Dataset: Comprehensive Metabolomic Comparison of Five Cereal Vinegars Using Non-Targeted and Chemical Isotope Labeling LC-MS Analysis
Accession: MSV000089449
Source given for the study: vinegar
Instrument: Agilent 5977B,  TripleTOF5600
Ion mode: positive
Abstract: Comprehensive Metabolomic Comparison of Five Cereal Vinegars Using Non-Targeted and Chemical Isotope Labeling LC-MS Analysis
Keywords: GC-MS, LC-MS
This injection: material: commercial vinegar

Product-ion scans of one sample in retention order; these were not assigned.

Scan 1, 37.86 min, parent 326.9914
Product m/z	Relative intensity
77.0404	13
80.9520	10
80.9744	18
98.9840	100
151.0532	7
152.0550	18
152.0652	23
153.0715	16
168.0586	16
174.0113	4
174.9923	22
215.0256	40
228.0931	4
233.0309	17
233.0445	4
251.0039	5
251.0410	20

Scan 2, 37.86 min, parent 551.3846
Product m/z	Relative intensity
80.9489	23
82.9431	8
549.8627	60
551.3778	100

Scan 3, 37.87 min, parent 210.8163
Product m/z	Relative intensity
59.0489	15
70.0674	17
134.0929	8
181.0712	27
183.0764	63
184.0846	100
193.0847	19
194.0631	14

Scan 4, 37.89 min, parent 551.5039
Product m/z	Relative intensity
299.3505	24
319.8552	100

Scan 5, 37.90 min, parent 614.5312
Product m/z	Relative intensity
148.0669	14
196.8680	11
207.0323	16
223.0675	11
256.8180	18
269.0081	13
283.0475	46
284.0677	6
285.0394	16
355.0619	66
356.0713	30
357.0489	22
357.0698	43
358.0728	47
359.0798	22
415.2715	100
419.0340	8
467.4201	33
614.5356	28

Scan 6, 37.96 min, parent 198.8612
Product m/z	Relative intensity
69.0728	6
70.0645	4
77.0457	15
80.9502	25
82.9432	22
83.0479	4
112.0716	8
123.0417	8
137.0572	8
154.0691	6
169.0741	37
181.0800	15
181.1181	100
182.1047	6

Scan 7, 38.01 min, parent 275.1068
Product m/z	Relative intensity
57.0729	7
70.0739	8
77.0409	18
86.1029	4
88.0740	16
88.0844	5
98.0663	6
106.0858	8
107.0951	8
173.0466	5
174.0511	4
201.0505	28
202.0477	100
256.2623	9
257.2516	6
257.2698	18
275.1060	25

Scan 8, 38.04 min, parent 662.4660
Product m/z	Relative intensity
80.9462	2
136.0596	2
196.8662	3
255.2326	6
283.2518	5
283.2593	6
283.2678	3
430.7049	1
662.4698	100

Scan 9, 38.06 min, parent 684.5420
Product m/z	Relative intensity
73.0508	23
109.0991	5
147.0711	16
207.0311	47
221.0847	51
266.9990	39
281.0522	47
324.9920	33
341.0100	44
341.0250	82
355.0544	6
355.0737	43
400.9750	20
400.9930	19
411.2904	3
411.3362	36
425.3179	41
425.3293	15
429.0835	100
429.1029	71
439.3392	13
509.4576	14
537.4800	38

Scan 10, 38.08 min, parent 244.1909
Product m/z	Relative intensity
81.0321	20
82.0765	5
83.0871	5
124.1088	12
151.0465	14
163.1423	7
170.0971	7
174.8659	22
191.1147	15
202.8672	16
226.1194	100
226.2170	17

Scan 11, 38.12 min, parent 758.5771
Product m/z	Relative intensity
207.0252	14
254.8249	3
266.9924	3
269.2513	13
281.0524	100
326.9677	11
341.0129	24
355.0688	41
415.0309	32
429.0740	6
429.0995	29
453.3595	4
503.1018	13
758.5677	38
758.5873	27

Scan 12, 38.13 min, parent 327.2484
Product m/z	Relative intensity
51.0272	4
77.0401	21
80.9456	8
80.9737	17
98.9860	100
151.0591	12
152.0481	6
152.0624	40
153.0688	19
168.0561	33
174.9869	11
174.9963	8
202.0741	9
215.0291	42
233.0344	38
251.0060	10
251.0343	5
251.0461	33
327.2494	34

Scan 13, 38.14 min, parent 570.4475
Product m/z	Relative intensity
89.0591	36
177.1003	22
177.1144	11
221.1336	100
227.1954	76
242.8498	26
285.2891	43
285.3070	28
360.7463	64
371.2096	89
371.2310	49
423.3131	35

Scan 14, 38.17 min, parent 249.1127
Product m/z	Relative intensity
57.0730	33
59.0531	13
62.9380	26
69.0745	18
91.0564	16
124.0841	73
124.0923	37
133.0694	63
156.0770	14
190.0803	60
207.1258	16
231.1395	100

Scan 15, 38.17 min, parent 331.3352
Product m/z	Relative intensity
57.0747	24
70.0639	8
82.9495	8
98.9855	100
164.9209	12
176.9877	8
188.0196	8
259.0632	19
259.0837	10
273.1104	5

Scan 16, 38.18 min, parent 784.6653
Product m/z	Relative intensity
256.8201	5
434.6834	27
483.3553	100
579.5292	8
749.6453	9

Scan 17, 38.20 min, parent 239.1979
Product m/z	Relative intensity
54.0365	4
65.0360	10
72.0811	10
74.0984	11
97.0703	12
102.1262	100
211.0839	18
212.0878	18

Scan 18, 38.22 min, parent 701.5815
Product m/z	Relative intensity
80.9534	9
119.0816	84
120.0900	16
134.0676	11
137.1341	11
185.0850	52
227.1314	22
254.8256	31
442.3116	50
495.4085	11
537.4842	33
538.4832	100
656.4355	49
656.4598	74
666.5533	37

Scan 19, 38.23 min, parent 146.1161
Product m/z	Relative intensity
56.0493	4
57.9399	35
59.9327	100
60.9398	40
82.0643	18
100.1130	15
100.9574	51
117.0607	6
128.9640	6

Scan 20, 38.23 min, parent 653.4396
Product m/z	Relative intensity
91.0537	5
119.0872	100
653.4448	86

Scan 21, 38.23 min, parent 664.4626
Product m/z	Relative intensity
328.0727	12
430.7021	20
439.2199	7
496.2503	14
496.2693	100
552.2900	15
607.3917	16
608.3823	8
608.3945	36
608.4055	40

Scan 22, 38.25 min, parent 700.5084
Product m/z	Relative intensity
83.0524	8
119.0831	62
120.0872	7
121.0907	10
385.2931	12
511.4116	27
654.4244	23
655.4333	100
655.4514	62
655.4870	8

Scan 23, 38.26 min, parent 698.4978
Product m/z	Relative intensity
119.0862	35
133.0645	4
385.3029	14
519.3711	12
533.3408	4
653.4399	100
696.2660	6
698.5005	85

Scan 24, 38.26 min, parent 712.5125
Product m/z	Relative intensity
60.0826	6
80.9470	13
119.0826	16
255.2218	12
281.8413	12
453.3482	48
467.3781	31
523.4412	66
565.5203	51
653.4685	55
712.5165	100

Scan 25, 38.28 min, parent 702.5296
Product m/z	Relative intensity
204.0663	7
339.2487	27
503.3098	100
667.4862	38

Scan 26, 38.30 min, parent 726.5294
Product m/z	Relative intensity
74.0936	40
95.0839	18
184.8931	13
726.5318	100

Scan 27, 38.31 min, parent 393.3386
Product m/z	Relative intensity
236.1407	11
250.1593	19
251.1644	15
322.2511	100

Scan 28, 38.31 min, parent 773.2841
Product m/z	Relative intensity
207.0273	17
208.0347	3
221.0761	7
221.0884	38
281.0574	12
282.0544	20
295.1159	8
773.2750	100

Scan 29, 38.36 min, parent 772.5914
Product m/z	Relative intensity
207.0338	18
221.0853	100
281.0464	68
295.1137	93
314.7819	29
548.5887	57
666.4988	84

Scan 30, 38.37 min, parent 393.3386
Product m/z	Relative intensity
236.1392	11
250.1588	21
251.1680	19
322.2526	100
378.3156	3

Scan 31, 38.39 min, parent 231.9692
Product m/z	Relative intensity
70.0662	26
80.9483	4
83.0678	6
84.0824	10
112.0727	7
122.0937	5
142.0878	12
154.0849	11
160.1210	8
168.0959	6
186.1048	6
214.1030	100
214.1489	3

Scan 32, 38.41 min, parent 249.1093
Product m/z	Relative intensity
81.0549	15
91.0520	8
124.0821	46
126.0953	9
134.0953	38
148.0858	10
190.1027	11
205.0759	47
231.1427	100

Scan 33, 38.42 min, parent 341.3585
Product m/z	Relative intensity
57.0731	2
60.0826	1
74.0619	1
77.0367	2
79.0559	2
80.9463	2
88.0741	2
91.0608	1
151.0595	5
152.0590	16
165.0678	15
182.0737	3
226.0801	3
227.0823	2
228.0846	5
228.0943	2
229.0339	2
247.0452	3
251.0551	4
256.8314	1
323.0735	2
341.3601	100

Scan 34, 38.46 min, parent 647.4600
Product m/z	Relative intensity
67.0537	2
80.9484	2
441.2833	11
471.3390	3
495.4336	3
517.4014	4
647.4639	100

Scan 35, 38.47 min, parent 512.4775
Product m/z	Relative intensity
71.0924	3
89.0666	8
177.1050	8
228.2349	9
256.2703	100
283.2640	80
327.2115	7

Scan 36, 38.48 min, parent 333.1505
Product m/z	Relative intensity
81.0702	19
91.0575	10
240.2694	100

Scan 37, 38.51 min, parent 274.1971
Product m/z	Relative intensity
70.0665	8
77.0410	5
88.0779	26
102.0897	4
106.0899	5
128.0654	4
171.0318	4
173.0475	10
201.0476	100
230.2411	7
256.2636	34

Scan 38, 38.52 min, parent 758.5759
Product m/z	Relative intensity
80.9520	10
221.0728	25
221.0864	17
254.8204	9
281.0487	54
341.0030	48
341.0365	31
425.3120	34
439.3408	35
503.1100	100
546.6146	39

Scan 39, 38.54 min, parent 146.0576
Product m/z	Relative intensity
56.0542	8
57.9432	13
59.9321	100
60.9384	49
86.0618	5
100.9530	85

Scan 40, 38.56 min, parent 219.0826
Product m/z	Relative intensity
53.0442	4
67.0511	9
70.0693	9
77.0405	19
79.0587	10
82.9464	12
84.0884	7
85.0826	33
115.0516	12
133.1044	3
171.1276	4
201.1272	100
201.1484	12
203.1419	50
203.1564	8
